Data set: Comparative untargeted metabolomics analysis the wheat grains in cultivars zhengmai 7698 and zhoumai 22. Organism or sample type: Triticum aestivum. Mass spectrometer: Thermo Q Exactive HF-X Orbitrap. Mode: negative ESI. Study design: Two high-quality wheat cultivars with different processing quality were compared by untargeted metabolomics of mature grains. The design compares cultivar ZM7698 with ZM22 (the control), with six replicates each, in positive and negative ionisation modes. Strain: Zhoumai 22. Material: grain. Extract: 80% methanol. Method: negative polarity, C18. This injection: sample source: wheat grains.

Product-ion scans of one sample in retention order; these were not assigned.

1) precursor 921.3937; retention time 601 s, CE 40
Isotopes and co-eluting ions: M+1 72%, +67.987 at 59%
[112.9850,399]
[118.9477,326]
[157.1197,380]
[221.7520,597]
[279.2383,361]
[300.9646,999]
[301.0182,650]
[616.8267,364]
[695.2819,358]

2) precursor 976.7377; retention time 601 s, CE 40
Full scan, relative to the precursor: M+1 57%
[78.9579,196]
[96.9690,34]
[152.9968,60]
[155.8135,32]
[189.1889,27]
[214.2290,487]
[255.2332,431]
[279.2330,999]
[280.3301,31]
[300.9797,101]
[329.3371,31]
[779.5687,34]
[952.1808,36]
[976.7415,721]

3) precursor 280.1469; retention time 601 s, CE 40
[280.1413,8]
[280.1674,9]
[280.1853,24]
[280.2020,28]
[280.2365,999]
[280.2788,8]

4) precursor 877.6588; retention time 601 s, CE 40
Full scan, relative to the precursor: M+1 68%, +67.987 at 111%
[63.0726,224]
[201.9050,257]
[243.8499,262]
[244.0599,297]
[279.2360,707]
[294.1554,300]
[300.9677,632]
[301.0113,999]
[411.2714,260]
[710.1785,337]

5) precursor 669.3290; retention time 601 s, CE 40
[159.0842,999]
[168.7901,114]
[196.8649,139]
[221.7455,283]
[300.9697,236]
[301.0107,362]
[323.3361,367]
[369.3434,428]
[476.5423,149]

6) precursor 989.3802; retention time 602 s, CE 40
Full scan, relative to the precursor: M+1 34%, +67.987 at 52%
[300.9825,999]
[301.0253,236]
[622.4786,135]
[648.7130,139]
[676.5385,147]
[710.8445,175]

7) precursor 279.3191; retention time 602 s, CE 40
[279.1641,9]
[279.1853,34]
[279.2011,40]
[279.2331,999]

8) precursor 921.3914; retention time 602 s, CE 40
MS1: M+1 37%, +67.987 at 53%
[126.0823,271]
[203.9541,297]
[300.9879,999]
[351.3681,283]
[429.4488,371]
[608.8187,295]
[815.9018,323]
[822.7500,306]

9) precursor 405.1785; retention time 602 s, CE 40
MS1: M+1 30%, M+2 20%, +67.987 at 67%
[89.8891,107]
[102.9557,999]
[105.9325,93]
[279.2362,129]
[281.0083,103]
[300.9759,433]
[301.0167,207]
[337.1898,986]
[364.9930,128]

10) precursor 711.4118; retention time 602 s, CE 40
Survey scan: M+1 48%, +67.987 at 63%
[72.9416,176]
[163.9563,207]
[279.2360,283]
[300.9827,999]
[409.1981,713]
[632.4006,206]
[643.4396,734]

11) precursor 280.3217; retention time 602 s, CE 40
[214.0663,255]
[214.0920,999]

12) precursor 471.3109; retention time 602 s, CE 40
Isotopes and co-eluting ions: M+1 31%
[83.0498,220]
[125.0610,191]
[237.0249,75]
[300.9751,287]
[355.3024,108]
[381.3182,105]
[391.0134,116]
[427.3215,534]
[471.3123,999]

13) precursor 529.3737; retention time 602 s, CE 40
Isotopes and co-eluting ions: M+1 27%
[54.0295,63]
[56.9088,74]
[83.0214,71]
[130.9833,75]
[149.9638,69]
[155.1087,141]
[158.9798,105]
[171.1033,161]
[214.1134,207]
[214.1387,999]
[223.7453,69]
[255.2370,225]
[279.2374,207]
[300.9739,177]
[301.0146,148]
[393.2197,104]
[493.2839,62]
[494.8434,69]
[496.9571,88]
[529.3755,503]

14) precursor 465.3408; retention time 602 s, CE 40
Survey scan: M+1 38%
[56.0340,29]
[78.9583,47]
[79.9755,32]
[96.9598,33]
[143.1703,32]
[178.8386,34]
[189.8129,32]
[214.0903,59]
[214.1265,234]
[214.1628,51]
[214.2338,31]
[221.7541,61]
[300.9851,107]
[301.0335,33]
[337.1883,133]
[465.3419,999]

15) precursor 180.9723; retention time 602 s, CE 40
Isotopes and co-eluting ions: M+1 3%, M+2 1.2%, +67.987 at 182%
[59.0127,22]
[71.0127,28]
[89.0233,22]
[101.0232,25]
[112.9845,999]
[149.0093,24]

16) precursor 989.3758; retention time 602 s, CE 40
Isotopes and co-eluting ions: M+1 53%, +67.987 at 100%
[296.0039,560]
[300.9806,999]
[347.2236,564]
[377.7101,635]

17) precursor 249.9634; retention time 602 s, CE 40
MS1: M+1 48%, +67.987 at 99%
[62.4925,187]
[83.6220,59]
[94.3751,60]
[112.9845,957]
[113.9880,999]

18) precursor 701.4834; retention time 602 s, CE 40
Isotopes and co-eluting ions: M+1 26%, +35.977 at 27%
[90.9158,107]
[161.0627,141]
[229.0408,138]
[235.1446,122]
[300.9823,999]
[490.4608,129]

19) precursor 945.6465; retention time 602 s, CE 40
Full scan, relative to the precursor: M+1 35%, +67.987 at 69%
[129.9528,330]
[192.1450,284]
[279.2337,342]
[300.9931,999]
[643.4276,478]
[739.0471,325]
[877.6707,434]

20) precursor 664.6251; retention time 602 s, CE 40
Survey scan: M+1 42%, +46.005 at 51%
[77.9414,135]
[108.0348,162]
[173.9413,189]
[221.7491,342]
[277.2208,165]
[300.9848,591]
[302.8694,170]
[434.2619,175]
[664.6282,999]

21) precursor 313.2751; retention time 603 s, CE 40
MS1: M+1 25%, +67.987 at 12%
[57.0338,40]
[74.9903,33]
[91.0211,122]
[156.0352,10]
[232.1055,10]
[241.2198,16]
[267.2395,17]
[267.2695,379]
[271.2321,17]
[273.0004,16]
[295.2697,14]
[300.9637,36]
[301.0076,75]
[313.2752,999]

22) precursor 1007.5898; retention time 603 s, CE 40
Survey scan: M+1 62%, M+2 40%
[83.0133,142]
[85.8695,132]
[89.8848,126]
[103.0645,115]
[221.1204,398]
[255.2349,188]
[279.2344,650]
[300.9989,631]
[578.0703,145]
[1007.6039,999]

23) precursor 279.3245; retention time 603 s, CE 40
[59.0128,854]
[261.2230,999]
[279.3262,875]

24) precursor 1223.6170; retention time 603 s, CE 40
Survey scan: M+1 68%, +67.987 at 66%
[93.1241,120]
[112.9843,188]
[220.9540,108]
[279.2338,556]
[300.9613,196]
[301.0032,999]
[347.2193,203]
[386.3822,119]
[411.0818,103]
[415.2091,120]
[581.4548,153]
[649.4477,125]
[711.3077,378]
[914.8015,150]

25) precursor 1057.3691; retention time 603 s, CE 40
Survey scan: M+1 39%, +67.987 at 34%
[300.9998,999]
[444.6583,191]
[465.6831,186]
[474.3303,202]
[564.3359,198]
[738.6115,205]

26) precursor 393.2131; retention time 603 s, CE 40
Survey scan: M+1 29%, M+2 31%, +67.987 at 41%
[144.9788,28]
[212.8380,32]
[214.7580,46]
[214.7949,148]
[214.8328,95]
[221.0447,32]
[221.7593,50]
[221.7941,35]
[255.2349,48]
[264.9946,42]
[277.2211,87]
[279.2337,253]
[301.0028,51]
[317.1990,31]
[325.1875,34]
[325.2788,45]
[337.2241,147]
[348.9668,32]
[363.2101,38]
[364.2182,38]
[365.2180,345]
[373.0000,35]
[393.2135,999]

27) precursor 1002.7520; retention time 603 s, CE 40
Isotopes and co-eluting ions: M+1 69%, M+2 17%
[78.9580,167]
[252.7678,94]
[279.2333,783]
[280.2392,217]
[281.2475,403]
[300.9601,137]
[301.0015,745]
[710.8644,240]
[1002.7482,999]

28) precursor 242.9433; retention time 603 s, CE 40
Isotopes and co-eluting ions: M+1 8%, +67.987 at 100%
[118.9650,171]
[146.9604,749]
[160.9769,24]
[174.9307,24]
[174.9555,999]
[202.9945,24]
[222.9819,23]
[223.0027,34]

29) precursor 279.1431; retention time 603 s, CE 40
[279.1633,12]
[279.1844,30]
[279.2010,38]
[279.2332,999]

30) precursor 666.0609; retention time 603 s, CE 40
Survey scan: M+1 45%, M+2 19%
[66.0981,92]
[112.1022,90]
[171.1031,116]
[184.0423,126]
[196.0755,96]
[300.9962,999]
[666.0593,661]
